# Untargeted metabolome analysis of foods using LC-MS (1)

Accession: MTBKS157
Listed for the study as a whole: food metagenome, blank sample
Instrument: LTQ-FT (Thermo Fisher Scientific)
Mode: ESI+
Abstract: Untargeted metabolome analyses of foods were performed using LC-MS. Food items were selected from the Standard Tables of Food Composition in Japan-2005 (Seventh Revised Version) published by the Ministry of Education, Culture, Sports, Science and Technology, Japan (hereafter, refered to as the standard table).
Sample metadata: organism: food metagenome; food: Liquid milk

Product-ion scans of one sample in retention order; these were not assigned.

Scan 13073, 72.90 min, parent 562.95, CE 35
mz_array = { 544.904, 251.287, 526.627, 322.712, 336.979, 231.067, 407.235, 422.068, 538.565, 436.197, 402.285, 375.182 };
intensity_array = { 100, 82, 62, 55, 54, 49, 44, 38, 36, 32, 22, 19 };

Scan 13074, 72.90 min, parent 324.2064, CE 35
mz_array = { 268.222, 212.097 };
intensity_array = { 100, 2 };

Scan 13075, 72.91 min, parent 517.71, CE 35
mz_array = { 390.895, 471.025, 334.279, 252.060, 320.259, 423.793 };
intensity_array = { 100, 28, 24, 19, 14, 10 };

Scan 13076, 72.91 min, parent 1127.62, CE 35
mz_array = { 843.499, 637.290, 1096.209, 452.269, 637.925 };
intensity_array = { 100, 52, 37, 24, 18 };

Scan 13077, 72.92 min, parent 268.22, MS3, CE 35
mz_array = { 212.086, 252.127, 183.939, 224.129 };
intensity_array = { 100, 12, 1, 1 };

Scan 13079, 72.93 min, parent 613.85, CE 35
mz_array = { 541.464, 479.188, 352.338, 361.104, 360.000, 314.996, 595.849, 594.617, 342.881, 422.966 };
intensity_array = { 100, 66, 66, 59, 45, 24, 22, 21, 20, 12 };

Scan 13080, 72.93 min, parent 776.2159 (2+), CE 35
mz_array = { 782.091, 1516.684, 1538.384, 1441.536 };
intensity_array = { 100, 35, 29, 26 };

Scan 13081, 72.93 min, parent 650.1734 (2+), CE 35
mz_array = { 524.163, 398.012, 494.767 };
intensity_array = { 100, 6, 1 };

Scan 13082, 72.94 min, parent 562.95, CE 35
mz_array = { 309.238, 516.617, 333.300, 526.630 };
intensity_array = { 100, 75, 51, 44 };

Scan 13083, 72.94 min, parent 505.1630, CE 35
mz_array = { 488.652, 495.271, 254.956, 254.161, 489.697, 261.069, 253.161 };
intensity_array = { 100, 78, 74, 69, 53, 47, 38 };

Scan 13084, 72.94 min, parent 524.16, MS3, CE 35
mz_array = { 398.290, 412.213, 407.409 };
intensity_array = { 100, 3, 2 };

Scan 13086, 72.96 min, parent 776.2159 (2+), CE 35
mz_array = { 740.395, 655.518, 509.326, 632.520, 425.186, 759.284 };
intensity_array = { 100, 92, 51, 25, 23, 15 };

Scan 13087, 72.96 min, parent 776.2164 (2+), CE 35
mz_array = { 848.271, 791.870, 492.502, 708.185, 1548.637, 1545.237, 1510.664 };
intensity_array = { 100, 47, 17, 14, 11, 8, 7 };

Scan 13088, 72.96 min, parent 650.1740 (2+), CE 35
mz_array = { 524.099, 398.010, 498.495, 709.325 };
intensity_array = { 100, 4, 2, 1 };

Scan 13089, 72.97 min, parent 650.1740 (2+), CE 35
mz_array = { 524.256 };
intensity_array = { 100 };

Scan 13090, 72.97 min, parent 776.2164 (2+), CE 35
mz_array = { 681.791, 1440.899, 548.616, 551.114, 1054.752, 656.511, 759.370, 730.980, 460.891 };
intensity_array = { 100, 64, 35, 32, 26, 24, 23, 19, 14 };

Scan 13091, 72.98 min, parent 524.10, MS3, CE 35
mz_array = { 398.250, 412.231, 399.394 };
intensity_array = { 100, 2, 1 };

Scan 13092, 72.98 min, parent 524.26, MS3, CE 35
mz_array = { 398.318, 408.372, 412.394, 418.643 };
intensity_array = { 100, 3, 1, 1 };

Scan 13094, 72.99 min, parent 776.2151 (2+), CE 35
mz_array = { 415.287, 524.777, 1351.783, 252.438, 1461.207, 1552.274 };
intensity_array = { 100, 66, 60, 50, 29, 22 };

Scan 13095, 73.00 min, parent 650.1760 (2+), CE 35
mz_array = { 524.138, 398.069, 603.907 };
intensity_array = { 100, 4, 1 };

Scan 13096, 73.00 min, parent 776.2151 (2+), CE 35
mz_array = { 650.261, 680.421, 523.327, 434.972, 740.560, 745.115, 397.054, 732.642, 255.115, 524.277, 700.118, 756.877 };
intensity_array = { 100, 85, 71, 68, 48, 46, 37, 36, 34, 24, 18, 16 };

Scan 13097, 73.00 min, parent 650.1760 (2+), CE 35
mz_array = { 524.253, 398.114 };
intensity_array = { 100, 2 };

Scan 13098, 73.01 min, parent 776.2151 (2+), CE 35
mz_array = { 973.686, 447.970, 759.553, 802.856, 733.485, 730.794, 633.250, 373.568, 415.434, 760.255, 524.080, 1403.696, 737.007, 1325.008 };
intensity_array = { 100, 83, 63, 60, 47, 37, 35, 31, 28, 26, 13, 11, 11, 10 };

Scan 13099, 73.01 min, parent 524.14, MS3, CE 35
mz_array = { 398.258, 408.127, 412.255, 406.843 };
intensity_array = { 100, 3, 2, 2 };

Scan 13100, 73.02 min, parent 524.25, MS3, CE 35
mz_array = { 398.221, 398.844, 418.145, 411.956, 406.848, 409.302, 407.861 };
intensity_array = { 100, 16, 2, 2, 2, 1, 1 };

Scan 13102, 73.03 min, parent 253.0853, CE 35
mz_array = { 150.959, 238.157, 225.156, 167.044, 151.938, 226.068, 128.873, 107.107, 239.263, 82.939, 211.175, 183.112, 210.140, 124.005, 77.042, 182.234 };
intensity_array = { 100, 15, 10, 10, 9, 6, 4, 3, 3, 3, 3, 3, 2, 1, 1, 1 };

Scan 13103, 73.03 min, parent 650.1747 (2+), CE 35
mz_array = { 524.069, 524.728, 398.177 };
intensity_array = { 100, 42, 3 };

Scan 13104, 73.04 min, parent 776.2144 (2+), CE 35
mz_array = { 758.259, 558.046, 740.140, 788.932 };
intensity_array = { 100, 56, 51, 38 };

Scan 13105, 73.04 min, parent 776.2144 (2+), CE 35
mz_array = { 525.126, 520.806, 778.562, 760.162, 619.067, 730.960, 506.956, 655.257, 434.581, 759.317, 748.405, 1394.861, 1536.698, 672.773, 489.089 };
intensity_array = { 100, 81, 69, 60, 49, 46, 46, 37, 35, 33, 28, 18, 15, 10, 9 };

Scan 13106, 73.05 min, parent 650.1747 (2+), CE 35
mz_array = { 524.503, 525.221 };
intensity_array = { 100, 12 };
